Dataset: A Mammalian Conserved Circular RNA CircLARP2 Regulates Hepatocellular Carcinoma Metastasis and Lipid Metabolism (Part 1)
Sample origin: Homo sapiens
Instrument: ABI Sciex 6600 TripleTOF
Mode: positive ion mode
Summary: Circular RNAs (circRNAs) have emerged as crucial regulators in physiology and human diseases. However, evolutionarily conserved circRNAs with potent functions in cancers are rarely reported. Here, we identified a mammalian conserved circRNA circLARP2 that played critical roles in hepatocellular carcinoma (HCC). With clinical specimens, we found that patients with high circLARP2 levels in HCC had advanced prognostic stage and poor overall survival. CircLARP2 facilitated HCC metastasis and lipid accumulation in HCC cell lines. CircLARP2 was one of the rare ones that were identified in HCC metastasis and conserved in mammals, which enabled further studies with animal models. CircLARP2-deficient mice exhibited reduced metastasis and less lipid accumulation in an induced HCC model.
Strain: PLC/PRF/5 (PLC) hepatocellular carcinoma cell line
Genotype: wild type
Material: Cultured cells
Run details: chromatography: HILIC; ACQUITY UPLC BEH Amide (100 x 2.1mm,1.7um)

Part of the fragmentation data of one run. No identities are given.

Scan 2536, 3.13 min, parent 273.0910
153.0065 49 / 202.0820 49 / 226.0685 49 / 232.1879 49 / 255.1793 49 / 273.0886 1000

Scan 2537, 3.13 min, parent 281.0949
61.0089 500 / 91.0522 500 / 100.0145 500 / 109.1036 500 / 116.0522 500 / 120.0739 500 / 120.0862 500 / 133.0437 500 / 135.0170 500 / 135.0285 1000 / 144.0828 1000 / 145.0848 500 / 178.0670 500

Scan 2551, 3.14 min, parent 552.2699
71.0405 1000 / 104.1040 718 / 177.0387 718 / 179.0375 539 / 283.0490 539 / 285.0620 539 / 336.0675 539 / 338.0514 897 / 340.0412 539 / 340.0593 718 / 391.0323 539 / 391.0601 539 / 393.0634 897 / 446.0530 718

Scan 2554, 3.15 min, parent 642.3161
104.1112 333 / 184.0758 1000 / 250.0910 333 / 250.1132 333 / 250.1288 1000 / 252.0749 667 / 252.0928 667 / 292.7625 333 / 344.0565 333 / 344.0826 333 / 522.3444 667 / 624.2870 667 / 624.3046 667 / 642.3111 667

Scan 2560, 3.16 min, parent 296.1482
86.0958 1000 / 91.0561 71 / 119.0396 71 / 121.0550 71 / 132.1018 142 / 137.0639 142 / 204.1384 71 / 251.0786 71

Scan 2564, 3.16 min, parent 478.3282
44.0511 50 / 86.0867 50 / 86.0997 150 / 104.1026 50 / 163.0170 100 / 184.0644 50 / 239.2270 50 / 337.2716 249 / 337.2948 50 / 417.2328 50 / 419.2502 150 / 419.2618 50 / 476.3169 50 / 478.3340 1000

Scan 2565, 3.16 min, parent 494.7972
60.0795 29 / 86.0932 86 / 104.1055 690 / 124.9982 21 / 184.0720 1000 / 311.2614 27 / 476.3108 116

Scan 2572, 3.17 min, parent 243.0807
58.9931 200 / 82.0670 600 / 84.0378 200 / 86.9927 400 / 94.0670 200 / 98.9828 400 / 105.0339 200 / 106.0560 200 / 107.0729 400 / 113.0399 400 / 120.0770 1000 / 140.0181 400 / 140.0514 800 / 142.0273 600

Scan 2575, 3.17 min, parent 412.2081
81.0695 250 / 84.0816 750 / 85.0858 250 / 104.1114 1000 / 146.0189 250 / 184.0609 500 / 184.0666 750 / 184.0856 250 / 251.1459 250 / 264.2510 250

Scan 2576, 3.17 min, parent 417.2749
71.0347 333 / 85.0314 667 / 104.9965 333 / 122.0234 333 / 135.1118 333 / 136.0608 333 / 177.0465 333 / 179.0378 667 / 232.0445 667 / 261.2262 667 / 279.2184 333 / 279.2489 667 / 296.2621 1000

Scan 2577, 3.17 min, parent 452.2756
44.0475 342 / 57.0674 85 / 69.0648 85 / 86.0920 85 / 89.0586 85 / 104.1042 85 / 111.1238 85 / 133.0793 171 / 133.0875 85 / 219.2144 171 / 239.1470 85 / 298.2706 85 / 311.2619 1000 / 434.2497 85

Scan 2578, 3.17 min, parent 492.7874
86.0933 61 / 104.1042 398 / 184.0761 1000 / 256.8251 61 / 474.2957 123 / 475.2786 61

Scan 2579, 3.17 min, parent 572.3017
104.1042 750 / 106.1081 250 / 184.0685 500 / 184.0761 500 / 185.0727 500 / 186.0777 250 / 262.0536 1000 / 299.1109 250 / 340.7029 250 / 344.0623 250 / 362.0685 250 / 385.2220 250 / 414.2022 500 / 572.2991 1000

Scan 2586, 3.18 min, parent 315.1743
76.0225 333 / 79.0490 333 / 80.9468 333 / 82.9413 333 / 86.0021 333 / 91.0509 333 / 93.0638 333 / 93.0720 333 / 97.0062 667 / 97.0172 1000 / 105.0642 333 / 175.1129 667 / 194.1529 1000 / 298.1323 667

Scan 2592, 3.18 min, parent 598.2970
104.1013 250 / 200.0973 250 / 344.0649 250 / 344.0883 500 / 362.0524 250 / 362.0925 1000 / 364.7285 250 / 422.6675 250

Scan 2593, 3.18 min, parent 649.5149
91.0522 333 / 93.0706 333 / 95.0809 1000 / 131.0865 333 / 149.1240 333 / 161.1299 333 / 247.2484 333 / 265.2479 333 / 339.2881 333

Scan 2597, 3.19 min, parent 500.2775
62.0594 1000 / 104.1084 500 / 359.2394 500

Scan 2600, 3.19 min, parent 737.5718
184.0721 1000 / 477.3207 1000

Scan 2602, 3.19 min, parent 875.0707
526.5734 250 / 551.0620 250 / 552.0685 500 / 553.0694 1000 / 553.0826 250 / 554.0282 500 / 554.0513 1000 / 554.0646 500 / 554.0844 750 / 554.5543 250 / 555.0507 500 / 579.5457 500 / 579.5728 250 / 651.5328 500

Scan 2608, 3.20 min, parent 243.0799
43.0183 500 / 69.0355 500 / 82.0669 1000 / 84.0584 500 / 107.0728 1000 / 139.0437 500 / 140.0180 500 / 140.0529 1000 / 140.0596 1000 / 152.0536 500 / 163.0817 500

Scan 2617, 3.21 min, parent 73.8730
40.0066 117 / 40.0199 29 / 41.0163 29 / 41.0389 29 / 42.0132 29 / 42.0332 59 / 44.0512 447 / 46.0659 1000 / 52.0036 117 / 53.0137 187 / 54.0098 29

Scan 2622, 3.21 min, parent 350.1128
136.0443 500 / 157.0498 500 / 171.0621 500 / 174.0748 1000 / 199.0569 500 / 249.0988 500 / 289.1099 500 / 304.1086 500

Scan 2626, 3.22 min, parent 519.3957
104.1027 500 / 184.0721 1000 / 341.3123 250 / 369.2885 250 / 450.2865 250 / 450.3044 250 / 468.2673 250 / 468.2947 250 / 519.3943 500

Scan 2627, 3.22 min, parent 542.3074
59.0719 117 / 86.0946 59 / 104.1055 347 / 184.0721 1000 / 222.0822 59 / 281.0950 59 / 299.1203 183 / 312.1001 88 / 312.1175 146 / 312.1374 117 / 341.1644 88 / 355.1865 59 / 368.1363 59 / 412.1938 88

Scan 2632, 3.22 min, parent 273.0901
96.9189 1000 / 98.9129 1000 / 211.0587 1000 / 226.0577 1000 / 231.0799 1000 / 245.0919 1000

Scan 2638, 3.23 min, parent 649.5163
67.0534 34 / 79.0489 34 / 81.0719 67 / 83.0898 34 / 91.0508 67 / 97.0642 67 / 107.0859 67 / 109.0991 67 / 131.0783 67 / 131.0847 67 / 131.0944 67 / 171.1210 67 / 265.2362 67 / 649.5078 1000

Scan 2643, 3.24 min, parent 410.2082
120.0892 500 / 217.1324 500 / 223.1095 1000 / 223.9478 500 / 225.8782 1000 / 226.0472 500 / 227.0455 500 / 227.9908 500 / 263.1396 500

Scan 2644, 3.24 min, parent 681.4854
243.0897 1000

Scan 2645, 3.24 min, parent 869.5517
245.2239 333 / 269.2333 333 / 287.2469 1000 / 339.3034 333 / 341.3098 333 / 421.2672 333 / 451.2831 333 / 551.0389 333 / 583.3069 667 / 583.3340 333 / 609.4651 333 / 851.5128 333

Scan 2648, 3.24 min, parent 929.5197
300.9922 45 / 625.4854 45 / 625.5346 89 / 626.5050 45 / 626.5648 45 / 651.5150 45 / 652.5305 89 / 652.5591 45 / 736.4094 45 / 765.0656 45 / 926.5969 45 / 929.5121 1000

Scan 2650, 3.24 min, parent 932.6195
286.9659 74 / 625.5381 74 / 626.5261 74 / 626.9412 74 / 627.5184 1000 / 653.5395 74 / 654.5386 74 / 655.5312 295 / 655.5851 222

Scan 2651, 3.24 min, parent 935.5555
363.2858 333 / 627.5008 333 / 628.5502 333 / 629.5476 333 / 629.5723 333 / 630.5353 1000 / 630.5564 666 / 630.5811 666 / 675.5234 333 / 932.4792 333 / 932.5221 333 / 932.5865 333 / 932.6122 333

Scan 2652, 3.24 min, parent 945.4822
59.0579 108 / 945.4789 1000

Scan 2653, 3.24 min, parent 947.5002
59.0622 44 / 945.4530 88 / 947.5021 1000

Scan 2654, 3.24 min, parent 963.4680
947.5021 1000 / 947.5195 250 / 947.5627 500

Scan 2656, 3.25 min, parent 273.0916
255.0894 1000

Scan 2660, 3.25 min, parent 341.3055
43.0524 333 / 57.0313 333 / 57.0706 1000 / 69.0694 1000 / 71.0832 1000 / 81.0643 333 / 83.0911 667 / 85.1026 1000 / 95.0864 667 / 97.0989 333 / 177.0389 333 / 179.0452 333 / 279.1383 333

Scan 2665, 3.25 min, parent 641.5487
57.0727 28 / 67.0511 55 / 81.0669 28 / 95.0836 28 / 121.1000 55 / 149.1256 55 / 203.1720 55 / 267.2678 55 / 339.2931 83 / 341.2994 184 / 353.3220 55 / 355.3164 55 / 627.5501 1000 / 641.5391 678

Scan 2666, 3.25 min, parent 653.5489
57.0727 18 / 67.0523 18 / 81.0694 18 / 83.0808 18 / 95.0836 36 / 107.0845 53 / 145.0932 36 / 265.2432 36 / 267.2724 36 / 367.3010 53 / 367.3199 71 / 641.5320 53 / 641.5747 36 / 653.5395 1000

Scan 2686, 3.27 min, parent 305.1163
55.0557 250 / 74.0046 250 / 84.0403 250 / 97.0116 250 / 116.0127 250 / 118.0299 250 / 126.0594 500 / 127.0221 500 / 144.1029 250 / 153.0359 750 / 170.0619 1000 / 189.0430 500

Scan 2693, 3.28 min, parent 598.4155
57.0695 250 / 101.0683 250 / 184.0606 250 / 200.0950 500 / 242.1396 500 / 243.1334 500 / 260.1663 250 / 268.2265 250 / 312.2514 250 / 313.2679 250 / 314.1514 250 / 314.2635 500 / 339.2618 1000 / 356.2889 750

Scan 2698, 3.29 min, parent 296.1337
84.0403 333 / 85.0300 667 / 97.0241 667 / 98.0608 1000 / 116.0612 333 / 116.0718 667 / 134.0748 667 / 156.0511 333

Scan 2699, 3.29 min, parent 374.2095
86.0959 171 / 97.0102 171 / 161.1262 171 / 162.0193 171 / 196.1669 1000 / 237.1257 342 / 254.1385 171 / 254.1520 342 / 266.1432 171 / 271.1712 171 / 357.1781 171

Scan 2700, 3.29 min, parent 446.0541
105.0871 333 / 177.0407 1000 / 179.0489 667 / 184.0702 333 / 194.0666 333 / 196.0704 333 / 210.1858 333 / 232.0400 333 / 283.0491 333 / 285.0456 667 / 285.0551 667 / 311.0955 333 / 336.0471 333 / 338.0284 333

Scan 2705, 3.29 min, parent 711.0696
285.0480 98 / 336.0445 418 / 338.0568 1000 / 340.0388 392 / 389.0620 317 / 391.0519 965 / 392.0335 59 / 393.0497 399 / 442.0439 121 / 442.0586 97 / 444.0552 648 / 446.0533 346 / 603.5299 139 / 603.5472 78

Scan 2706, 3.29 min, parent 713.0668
336.0419 348 / 338.0516 954 / 340.0518 563 / 342.0448 145 / 389.0426 193 / 389.0620 193 / 391.0547 619 / 393.0497 1000 / 393.0859 142 / 395.0414 145 / 395.0553 96 / 444.0581 310 / 446.0473 465 / 448.0439 241

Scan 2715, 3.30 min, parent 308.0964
69.0658 500 / 72.0365 500 / 122.9907 1000 / 194.0392 500 / 218.0775 500 / 262.0646 500 / 262.1033 500

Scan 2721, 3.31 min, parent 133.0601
70.0691 500 / 74.9335 1000

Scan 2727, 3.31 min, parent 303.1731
76.0212 500 / 95.0808 500 / 113.0368 500 / 118.0620 500 / 130.0747 500 / 137.0426 1000 / 146.0629 1000 / 147.1144 500 / 163.1068 1000 / 182.1535 1000 / 240.1343 1000 / 240.1605 500 / 258.1530 1000

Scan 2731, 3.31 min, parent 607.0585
179.0376 115 / 285.0551 115 / 336.0523 115 / 339.0290 115 / 340.0492 115 / 577.4771 115 / 577.5143 1000 / 577.5413 231 / 577.5582 115

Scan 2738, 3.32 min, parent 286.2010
85.0248 1000 / 85.0326 667 / 136.0574 333

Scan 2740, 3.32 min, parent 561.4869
95.0781 500 / 97.1016 500 / 397.1529 500 / 543.3142 1000

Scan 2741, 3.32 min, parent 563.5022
57.0684 68 / 69.0670 68 / 81.0694 204 / 95.0808 68 / 111.1162 68 / 111.1251 68 / 127.1409 68 / 135.1149 68 / 151.1470 68 / 184.0721 68 / 237.2123 68 / 253.2567 68 / 339.2800 68 / 563.5048 1000

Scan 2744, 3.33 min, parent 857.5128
283.0279 104 / 535.7092 104 / 577.4974 104 / 577.5278 311 / 578.5177 104 / 597.4728 104 / 857.5016 1000

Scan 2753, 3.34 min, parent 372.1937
136.0558 1000 / 136.0624 333 / 149.0364 333 / 159.0886 333 / 194.1548 667 / 252.1377 667 / 269.1849 667 / 372.1972 333

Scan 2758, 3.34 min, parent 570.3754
81.0694 70 / 133.0874 70 / 177.1118 141 / 184.0665 1000 / 371.2382 141 / 549.4897 211

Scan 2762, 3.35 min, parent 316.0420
80.0491 500 / 96.0383 500 / 109.0448 500 / 132.9853 500 / 136.0443 500 / 140.0098 500 / 142.0540 1000 / 155.0539 500 / 158.0163 500 / 201.0843 500 / 207.0804 500 / 213.0067 1000 / 221.1513 500 / 235.0724 500

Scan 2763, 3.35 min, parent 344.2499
85.0236 333 / 86.0959 667 / 89.0573 333 / 327.0765 1000

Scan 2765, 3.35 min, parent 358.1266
270.0918 500 / 270.1241 1000 / 341.0892 500 / 341.1178 1000

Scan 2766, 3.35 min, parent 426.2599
82.9451 156 / 104.1056 1000 / 184.0703 311 / 285.2332 156 / 285.2451 156
